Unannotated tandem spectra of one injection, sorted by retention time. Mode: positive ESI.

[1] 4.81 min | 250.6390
strong (>30%): 197.120
medium (5-30%): 98.057 106.072 177.086 196.113 198.125 211.136 212.139
weak (<5%): 99.062 166.078 172.040 182.096 210.127 214.123

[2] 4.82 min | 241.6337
strong (>30%): 197.120
medium (5-30%): 95.057 98.055 107.064 119.044 123.084 144.045 147.064 165.070 183.104 196.118 198.124 211.136 214.126

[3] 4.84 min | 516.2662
strong (>30%): 225.115
medium (5-30%): 183.104 184.088 226.118
weak (<5%): 173.134 175.150 224.109

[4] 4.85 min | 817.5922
strong (>30%): 355.267 373.277
medium (5-30%): 159.117 337.256 338.257 356.270 374.280 391.288
weak (<5%): 173.134 195.140 207.140 319.244 341.250 357.276

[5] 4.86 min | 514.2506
strong (>30%): 225.115
medium (5-30%): 183.105 184.089 224.109 226.118
weak (<5%): 185.092

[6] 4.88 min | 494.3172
strong (>30%): 162.093 208.099
medium (5-30%): 163.096 209.103 211.098 211.135 492.304
weak (<5%): 120.084 132.082 144.082 192.105 290.180 293.220 380.212

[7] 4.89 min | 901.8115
strong (>30%): 136.078 201.125 217.121 229.121 344.148 457.235 729.376 864.416
medium (5-30%): 348.194 625.803 681.842 738.380 763.367 865.421

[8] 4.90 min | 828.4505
strong (>30%): 110.072 120.082 136.077 201.123 235.120 476.751 502.287 533.293 729.376 730.381
medium (5-30%): 173.131 330.186 351.218 697.880

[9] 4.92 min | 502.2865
strong (>30%): 197.120 211.100 211.136 502.285
medium (5-30%): 196.114 198.123 210.130 212.103 212.139
weak (<5%): 179.095 183.105 184.090 210.091 487.264

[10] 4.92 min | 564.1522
strong (>30%): 505.137 564.151
medium (5-30%): 506.141 562.155
weak (<5%): 446.124 447.126 503.142 504.144 507.144

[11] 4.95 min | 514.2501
strong (>30%): 225.115
medium (5-30%): 184.089 224.108 226.118
weak (<5%): 185.092

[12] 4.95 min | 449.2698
strong (>30%): 139.052 449.269
medium (5-30%): 109.104 121.041 137.048 140.056 431.259
weak (<5%): 95.087 119.086 121.101 133.102 137.097 139.113 432.260

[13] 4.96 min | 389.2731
strong (>30%): 159.119 355.266
medium (5-30%): 133.102 135.120 145.103 147.118 161.134 173.134 185.134 199.150 213.166 337.256 356.270 373.278

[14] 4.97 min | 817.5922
strong (>30%): 355.266 373.277
medium (5-30%): 159.118 337.256 356.270 374.281 391.288 392.292
weak (<5%): 161.134 319.244 338.260 343.266 357.273 375.283

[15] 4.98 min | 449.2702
strong (>30%): 139.052 449.268
medium (5-30%): 121.041 133.104 137.047 140.055 429.239 431.259 447.244
weak (<5%): 105.073 109.103 153.043 430.255 446.280

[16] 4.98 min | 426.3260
strong (>30%): 355.267
medium (5-30%): 133.102 145.101 147.118 159.118 161.134 173.134 181.124 199.148 213.164 319.249 337.256 356.270 373.280

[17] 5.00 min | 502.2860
strong (>30%): 197.120 211.136
medium (5-30%): 198.124 212.139 500.270 502.286
weak (<5%): 196.113 210.130 213.142

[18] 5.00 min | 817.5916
strong (>30%): 355.267 373.277
medium (5-30%): 110.074 129.105 197.129 211.137 337.255 356.269 374.281 391.288 392.289
weak (<5%): 225.113 319.243 338.261

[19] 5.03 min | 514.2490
strong (>30%): 225.115
medium (5-30%): 183.104 184.088 224.108 226.118
weak (<5%): 182.098 185.090

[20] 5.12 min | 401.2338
strong (>30%): 401.233
medium (5-30%): 95.089 119.049 130.087 131.085 153.091 183.107 188.117 199.155 313.204 329.245 383.221 386.245 399.212

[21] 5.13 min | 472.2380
strong (>30%): 199.099
medium (5-30%): 146.061 164.073 171.107 183.105 195.106 196.107 198.092 200.101 274.145 275.147
weak (<5%): 128.108 159.116 174.114

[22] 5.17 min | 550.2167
strong (>30%): 195.105 196.111 211.136 277.077
medium (5-30%): 197.119 276.072 278.080
weak (<5%): 133.103 159.067 183.107 194.098 212.139 279.080 456.277

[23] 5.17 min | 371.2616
strong (>30%): 145.101 147.117 159.119 199.148 247.172 355.265
medium (5-30%): 107.086 119.088 131.086 133.101 135.119 171.117 211.147 356.265

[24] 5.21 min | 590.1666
strong (>30%): 531.152 590.166
medium (5-30%): 532.156 588.171
weak (<5%): 197.120 472.138 529.156 530.161 533.158

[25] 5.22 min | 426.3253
strong (>30%): 355.266
medium (5-30%): 84.083 130.088 147.117 185.133 199.148 213.164 227.179 245.155 247.168 254.203 273.185 356.269 373.277

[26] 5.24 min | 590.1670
strong (>30%): 531.152 590.166
medium (5-30%): 532.156 588.171
weak (<5%): 472.138 473.143 529.157 530.160 533.157

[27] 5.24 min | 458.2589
strong (>30%): 183.104
medium (5-30%): 182.098 184.107
weak (<5%): 159.119

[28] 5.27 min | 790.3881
strong (>30%): 105.072 121.066 267.125 387.183 401.234 409.165
medium (5-30%): 106.074 129.055 147.067 388.187 402.233 403.248 406.255 410.169

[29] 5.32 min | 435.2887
strong (>30%): 139.051 435.288
medium (5-30%): 121.041 125.096 140.057 339.271 400.321 417.277
weak (<5%): 137.049 177.128 197.121 215.181 321.261 401.324

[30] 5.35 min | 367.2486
strong (>30%): 367.247
medium (5-30%): 107.087 109.103 133.111 147.117 157.100 159.078 212.163 223.153 252.270 286.120 324.293 349.171 350.285

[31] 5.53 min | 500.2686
strong (>30%): 197.119 211.135 500.267
medium (5-30%): 159.117 173.134 185.133 187.150 198.125 199.150 212.140 227.093 245.154 374.199 437.308

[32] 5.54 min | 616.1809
strong (>30%): 557.167 616.180
medium (5-30%): 558.170 614.186
weak (<5%): 498.154 555.172 556.175 559.173

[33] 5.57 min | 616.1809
strong (>30%): 557.166 616.180
medium (5-30%): 558.170 614.185
weak (<5%): 498.153 555.172 556.174 559.172

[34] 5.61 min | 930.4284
strong (>30%): 616.180 617.182
medium (5-30%): 129.103 618.185
weak (<5%): 120.081 136.077 159.093 187.148 201.122 614.182 619.188 634.190

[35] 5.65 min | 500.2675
strong (>30%): 212.106 227.129
medium (5-30%): 226.123 228.133 274.144 500.266
weak (<5%): 213.108

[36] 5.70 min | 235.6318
strong (>30%): 183.103 197.119
medium (5-30%): 166.076 182.096 184.105 198.123
weak (<5%): 146.062 147.046 155.083 163.063 167.078 169.090 181.088 196.113

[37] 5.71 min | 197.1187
strong (>30%): 155.085 181.086 182.095 197.119
medium (5-30%): 128.062 153.067 154.077 156.086 166.076 167.081 168.089 180.082 183.095 195.105

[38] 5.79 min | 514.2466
strong (>30%): 148.076 199.098 225.113 241.109 274.144
medium (5-30%): 146.060 164.072 179.093 200.099 211.135 226.116 242.113 275.146 276.156

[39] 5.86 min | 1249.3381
strong (>30%): 187.108
medium (5-30%): 120.081 188.111 204.087 209.091 298.141 299.171 300.157 316.150 468.213 485.238 486.252 632.315 1187.293

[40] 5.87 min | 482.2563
strong (>30%): 197.119 211.134 482.258
medium (5-30%): 136.078 145.100 149.096 188.071 196.113 198.120 210.130 211.101 212.137 337.232 467.229

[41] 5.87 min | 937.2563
strong (>30%): 187.108
medium (5-30%): 120.081 129.105 136.075 159.092 183.106 188.110 209.092 228.136 298.141 316.146 485.237 621.216 632.307

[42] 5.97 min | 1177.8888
strong (>30%): 357.279
medium (5-30%): 339.269 358.283 375.290 785.595
weak (<5%): 359.285 376.293 767.584 786.598

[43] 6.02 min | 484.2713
strong (>30%): 197.118 211.134 484.271
medium (5-30%): 196.112 198.122 212.138 469.247
weak (<5%): 210.128 466.260

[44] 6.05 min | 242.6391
strong (>30%): 197.118
medium (5-30%): 182.095 196.112 198.122 211.133
weak (<5%): 146.061 155.084 162.056 163.061 183.104 212.141

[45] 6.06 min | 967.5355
strong (>30%): 211.135 484.271
medium (5-30%): 136.078 212.139 483.264 485.276 486.280 495.308 496.314 506.251
weak (<5%): 129.104 159.093 173.127 204.088

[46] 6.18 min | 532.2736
strong (>30%): 197.118 211.133
medium (5-30%): 210.128 212.137 440.281
weak (<5%): 196.112 198.121 441.285 484.271 532.272

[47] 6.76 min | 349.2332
strong (>30%): 349.234
medium (5-30%): 120.053 133.101 137.024 147.109 152.142 152.983 165.002 194.146 209.115 214.164 304.302 333.323 347.299

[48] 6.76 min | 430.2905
strong (>30%): 317.207 430.290
medium (5-30%): 120.081 299.199 318.210 364.285
weak (<5%): 93.070 121.102 135.117 147.116 154.083 298.210 316.223 414.294

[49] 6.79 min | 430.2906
strong (>30%): 317.206 364.282 430.290
medium (5-30%): 120.081 149.026 150.060 159.118 166.051 298.213 299.204 318.210 318.276 319.278 365.288

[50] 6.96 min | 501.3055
strong (>30%): 197.117 211.132
medium (5-30%): 196.111 198.119 210.128 212.136 501.304
weak (<5%): 194.113

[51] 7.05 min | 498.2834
strong (>30%): 197.117 211.133 498.283
medium (5-30%): 196.110 198.120 210.126 212.136
weak (<5%): 213.140 483.260

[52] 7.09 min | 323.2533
strong (>30%): 164.106 293.209 321.321
medium (5-30%): 95.088 119.086 131.085 133.101 135.115 149.134 150.132 192.136 224.167 290.216 294.212

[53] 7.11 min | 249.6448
strong (>30%): 197.117
medium (5-30%): 79.031 107.088 109.103 146.061 149.096 150.091 178.083 196.111 197.089 198.121 210.125 211.130
weak (<5%): 123.115

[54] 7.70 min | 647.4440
strong (>30%): 247.128 335.252
medium (5-30%): 234.122 248.130 251.123 317.207 319.221 336.257 337.102 351.213 491.334 547.352 645.431 647.441

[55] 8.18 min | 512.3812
strong (>30%): 142.025
medium (5-30%): 95.093 135.114 147.113 149.131 163.075 163.134 181.055 198.101 219.026 342.201 343.209 344.198 374.192

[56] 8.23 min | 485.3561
strong (>30%): 485.357
medium (5-30%): 197.117
weak (<5%): 132.043 155.081 158.061 162.112 174.988 187.039 198.118 209.113 211.132 454.300 467.350 483.385

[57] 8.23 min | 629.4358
strong (>30%): 335.216 629.436
medium (5-30%): 247.131 317.207 333.206 336.227 349.190 367.197 627.418
weak (<5%): 173.011 315.168 368.197 369.192 613.447

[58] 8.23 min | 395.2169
strong (>30%): 170.995 173.009 174.989 176.986 177.004 185.009 189.004
medium (5-30%): 116.974 130.999 143.000 148.961 149.009 191.000 199.024

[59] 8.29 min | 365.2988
strong (>30%): 363.297 365.299
medium (5-30%): 86.974 119.085 130.998 142.979 151.005 174.992 189.008 221.076 240.263 280.939 345.280 348.332

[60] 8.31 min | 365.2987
strong (>30%): 365.299
medium (5-30%): 105.074 128.067 131.081 140.070 141.071 149.011 174.989 276.045 290.290 307.319 316.177 318.846 350.309

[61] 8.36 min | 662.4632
strong (>30%): 247.128 261.143
medium (5-30%): 209.113 248.134 251.123 262.148 265.139 295.148 331.220 333.236 365.226 505.346 561.372 562.374

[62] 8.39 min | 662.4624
strong (>30%): 247.127 251.124 261.144 295.151
medium (5-30%): 138.054 195.095 209.111 262.148 265.138 351.215 557.387 659.453 660.441 662.454

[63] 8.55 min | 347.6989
strong (>30%): 197.116 211.132
medium (5-30%): 196.108 198.121 212.133
weak (<5%): 182.095 195.099 210.130 312.161 314.170

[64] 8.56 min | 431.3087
strong (>30%): 179.068 431.309
medium (5-30%): 151.072 165.085 193.084 203.114 209.113 216.135 221.125 232.179 375.207 377.219 395.358 429.282

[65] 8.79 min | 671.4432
strong (>30%): 471.264 671.442
medium (5-30%): 209.114 261.142 263.124 345.204 361.192 362.206 363.207 472.268 473.284 519.333 669.418 669.465

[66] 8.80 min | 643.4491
strong (>30%): 643.449
medium (5-30%): 317.205 333.202 335.220 347.218 349.225 641.436
weak (<5%): 195.098 334.202 336.218 348.216 350.239 627.448 640.567

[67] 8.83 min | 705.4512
strong (>30%): 209.113 263.123
medium (5-30%): 210.117 264.127 265.139 365.226 367.314
weak (<5%): 293.131 295.147 363.210 363.291 365.307 395.227 703.507

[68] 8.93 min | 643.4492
strong (>30%): 335.216 643.448
medium (5-30%): 331.219 336.219
weak (<5%): 86.063 100.112 163.111 213.165 261.145 332.216 347.219 543.358 641.427 641.504

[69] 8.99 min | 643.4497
strong (>30%): 335.216 643.451
medium (5-30%): 331.218 336.222 641.465
weak (<5%): 261.141 261.219 277.234 333.197 333.238 349.234 599.423 641.425 641.574

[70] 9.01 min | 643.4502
strong (>30%): 335.216 643.448
medium (5-30%): 195.096 331.219 334.205 336.232 349.231 641.451
weak (<5%): 119.083 163.109 333.204 333.244 351.213 413.267

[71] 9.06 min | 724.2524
strong (>30%): 683.228 684.229 685.223
medium (5-30%): 101.071 667.193 686.228
weak (<5%): 629.153

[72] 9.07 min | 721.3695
strong (>30%): 683.226
medium (5-30%): 101.071 684.227
weak (<5%): 241.193 431.278 667.196 701.228

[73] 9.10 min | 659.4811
strong (>30%): 659.481
medium (5-30%): 639.451 657.467
weak (<5%): 109.975 165.159 237.119 320.325 347.212 365.239 447.345 465.238 541.369 641.466 656.455

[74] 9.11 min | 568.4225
strong (>30%): 119.085 133.100 145.099 147.115 157.100 159.113 171.115 173.132 183.115 186.135 197.130 209.131 211.143 338.256

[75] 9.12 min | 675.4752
strong (>30%): 209.113 261.143 295.147 673.453
medium (5-30%): 262.147 264.128 265.137 331.220 365.225 443.272 487.338 538.511 672.453 675.476

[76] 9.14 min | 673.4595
strong (>30%): 209.113 261.143 264.131 671.445
medium (5-30%): 235.130 262.147 264.266 265.135 295.149 331.219 333.237 487.337 573.369 673.457

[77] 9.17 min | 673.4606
strong (>30%): 261.143 671.445
medium (5-30%): 209.112 235.129 264.130 295.148 487.335 573.371 673.458
weak (<5%): 265.137 331.220 333.239 361.195 363.211

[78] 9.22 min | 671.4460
strong (>30%): 671.445
medium (5-30%): 261.144 264.132 361.199
weak (<5%): 95.087 145.100 209.116 235.126 265.137 293.244 294.247 333.239 573.372 653.430

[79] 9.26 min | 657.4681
strong (>30%): 657.467
medium (5-30%): 655.453
weak (<5%): 95.085 109.100 137.136 159.112 173.115 195.140 235.127 358.244 373.307 639.461 654.432 654.493

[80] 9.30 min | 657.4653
strong (>30%): 657.464
weak (<5%): 155.106 279.230 333.237 347.207 349.224 640.453 655.451

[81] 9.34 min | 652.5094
strong (>30%): 107.086 109.101 125.096 139.109 147.117 157.119 175.111 189.109 193.119 261.216 277.213 305.217 617.480 649.546

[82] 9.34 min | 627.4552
strong (>30%): 331.222 627.455
medium (5-30%): 301.211 319.223 332.228 335.212 349.231 585.178 624.027 625.028
weak (<5%): 317.204 350.229 586.188 587.174

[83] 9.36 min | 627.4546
strong (>30%): 331.223 627.454
medium (5-30%): 301.210 319.221 332.226 335.217 349.232 624.031
weak (<5%): 259.204 317.212 320.227 336.221 350.236 625.476

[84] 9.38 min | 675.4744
strong (>30%): 209.112 235.129 261.141 277.139 538.515
medium (5-30%): 236.131 239.126 295.149 331.224 333.232 347.220 349.231 673.460 675.474

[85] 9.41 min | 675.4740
strong (>30%): 209.113 235.128 277.139 538.516
medium (5-30%): 179.068 236.131 264.133 295.149 326.301 331.222 347.216 349.230 673.458 675.474

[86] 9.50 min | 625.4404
strong (>30%): 622.024 623.029
medium (5-30%): 317.207 540.003 625.438
weak (<5%): 393.965 455.983 475.991 477.987 541.008 558.010

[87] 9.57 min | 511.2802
strong (>30%): 142.939
medium (5-30%): 173.130 218.162 230.146 256.169 264.269 296.202 301.234 396.251 424.284 451.340 466.355 467.334 495.365

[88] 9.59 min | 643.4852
strong (>30%): 641.470 643.487
medium (5-30%): 223.201 235.126 266.246 294.240
weak (<5%): 106.052 237.219 249.147 280.222 381.274 399.286 640.458 641.591

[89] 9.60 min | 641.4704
strong (>30%): 639.451 641.471
medium (5-30%): 145.058 237.218 294.238 347.215
weak (<5%): 121.099 223.207 235.126 266.246 280.224 298.236 333.278 381.270

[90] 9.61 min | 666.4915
strong (>30%): 343.226 663.507 664.511
medium (5-30%): 119.085 125.093 197.127 203.131 307.219 344.227 417.262 421.305 449.303 468.309 617.443

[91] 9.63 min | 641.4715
strong (>30%): 641.468
medium (5-30%): 347.217 639.455
weak (<5%): 145.062 151.152 195.135 233.149 261.142 294.238 346.207 443.297 472.386 541.374 639.530

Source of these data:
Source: Mus musculus
Mass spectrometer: impact
Method: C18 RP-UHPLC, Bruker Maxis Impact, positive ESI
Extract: methanol-water (1:1)
Health: healthy
Material: caecum tissue
Study: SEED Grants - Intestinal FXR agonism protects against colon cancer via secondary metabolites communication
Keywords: SEED Grants, Mouse, GNPS, Metabolomics
Accession: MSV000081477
